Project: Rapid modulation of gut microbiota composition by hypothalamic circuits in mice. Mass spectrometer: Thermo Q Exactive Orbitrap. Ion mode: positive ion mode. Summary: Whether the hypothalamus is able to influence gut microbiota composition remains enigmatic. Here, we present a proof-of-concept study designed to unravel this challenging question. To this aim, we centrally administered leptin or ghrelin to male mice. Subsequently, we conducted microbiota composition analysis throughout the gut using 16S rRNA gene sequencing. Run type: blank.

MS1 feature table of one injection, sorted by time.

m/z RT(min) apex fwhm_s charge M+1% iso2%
227.139 20.93 2.8e4 35 - - -
424.305 20.93 2.8e4 138 - - -
169.133 20.93 2.3e4 138 - - -
89.115 20.93 2.0e4 26 - - -
122.071 20.93 1.8e4 32 - - -
139.123 20.93 1.6e4 39 - - -
141.113 20.98 4.8e5 29 - - -
137.103 20.98 1.7e5 103 - - -
93.065 20.98 3.3e4 132 - - -
165.112 20.98 3.0e4 158 - - -
226.165 20.98 2.9e4 119 - - -
138.043 20.98 2.7e4 135 - - -
174.149 20.98 2.4e4 90 - - -
186.149 20.98 2.2e4 52 - - -
330.278 20.98 2.0e4 48 - - -
145.108 20.98 1.9e4 35 - - -
204.123 20.98 1.9e4 23 - - -
134.118 20.98 1.8e4 26 - - -
146.060 20.98 1.7e4 23 - - -
388.341 20.98 1.7e4 32 - - -
184.108 21.03 1.7e4 35 - - -
142.098 21.09 2.9e4 125 - - -
301.885 21.14 1.9e4 64 - - -
198.004 21.19 2.3e4 16 - - -
83.040 21.25 1.3e5 74 - - -
81.042 21.25 7.8e4 51 - - -
188.139 21.25 3.8e4 263 - - -
216.196 21.25 2.3e4 51 - - -
156.113 21.25 2.1e4 51 - - -
240.096 21.25 1.9e4 48 - - -
158.154 21.30 3.1e4 469 - - -
215.980 21.30 2.5e4 55 - - -
225.207 21.30 2.4e4 90 - - -
174.124 21.30 2.2e4 97 - - -
112.039 21.30 2.1e4 106 - - -
145.097 21.30 2.1e4 58 - - -
113.107 21.30 1.9e4 55 - - -
136.112 21.30 1.9e4 58 - - -
186.124 21.30 1.8e4 42 - - -
124.039 21.30 1.8e4 42 - - -
83.080 21.35 1.3e5 45 - - -
142.061 21.35 2.6e4 129 - - -
184.933 21.35 1.6e4 22 - - -
94.126 21.41 2.1e4 22 - - -
208.133 21.41 2.1e4 26 - - -
299.182 21.41 2.0e4 35 - - -
128.143 21.46 1.9e4 51 - - -
91.088 21.46 1.8e4 26 - - -
172.108 21.46 1.8e4 38 - - -
192.138 21.46 1.7e4 29 - - -
634.540 21.51 6.5e4 530 - - -
373.314 21.51 2.6e4 48 - - -
294.227 21.51 2.6e4 199 - - -
335.880 21.51 2.2e4 38 - - -
154.123 21.51 2.0e4 29 - - -
260.932 21.57 2.1e4 48 - - -
146.060 21.57 2.0e4 22 - - -
251.185 21.57 2.0e4 71 - - -
180.138 21.57 1.8e4 19 - - -
95.057 21.67 2.6e4 38 - - -
110.057 21.78 3.7e4 93 - - -
138.116 21.78 2.8e4 45 - - -
228.232 21.78 2.2e4 23 - - -
104.071 21.84 5.2e5 23 - - -
72.081 21.84 2.9e5 26 - - -
89.107 21.84 5.9e4 32 - - -
83.051 21.84 3.2e4 77 - - -
114.034 21.89 3.7e4 157 - - -
172.108 21.89 2.1e4 71 - - -
215.980 21.94 2.5e4 103 - - -
285.912 21.94 1.6e4 19 - - -
83.063 22.00 3.4e5 32 - - -
229.155 22.00 6.0e4 16 - - -
426.321 22.00 4.4e4 38 - - -
95.064 22.00 3.2e4 58 - - -
190.107 22.00 3.1e4 35 - - -
198.004 22.00 2.5e4 51 - - -
174.112 22.00 2.4e4 19 - - -
192.102 22.00 2.4e4 77 - - -
172.097 22.00 2.3e4 77 - - -
122.547 22.00 2.3e4 35 - - -
224.128 22.00 2.1e4 29 - - -
81.049 22.00 2.1e4 22 - - -
124.089 22.00 1.6e4 22 - - -
191.962 22.00 1.6e4 26 - - -
230.175 22.00 1.6e4 42 - - -
187.108 22.05 9.4e4 16 - - -
203.139 22.05 7.6e4 26 - - -
215.139 22.05 6.9e4 16 - - -
175.107 22.05 6.8e4 16 - - -
173.092 22.05 6.7e4 29 - - -
192.077 22.05 5.1e4 16 - - -
213.123 22.05 4.7e4 16 - - -
231.170 22.05 3.3e4 29 - - -
186.087 22.05 2.7e4 202 - - -
227.139 22.05 2.6e4 22 - - -
184.933 22.05 2.5e4 93 - - -
114.073 22.05 2.3e4 48 - - -
126.103 22.05 2.3e4 145 - - -
115.123 22.05 2.2e4 170 - - -
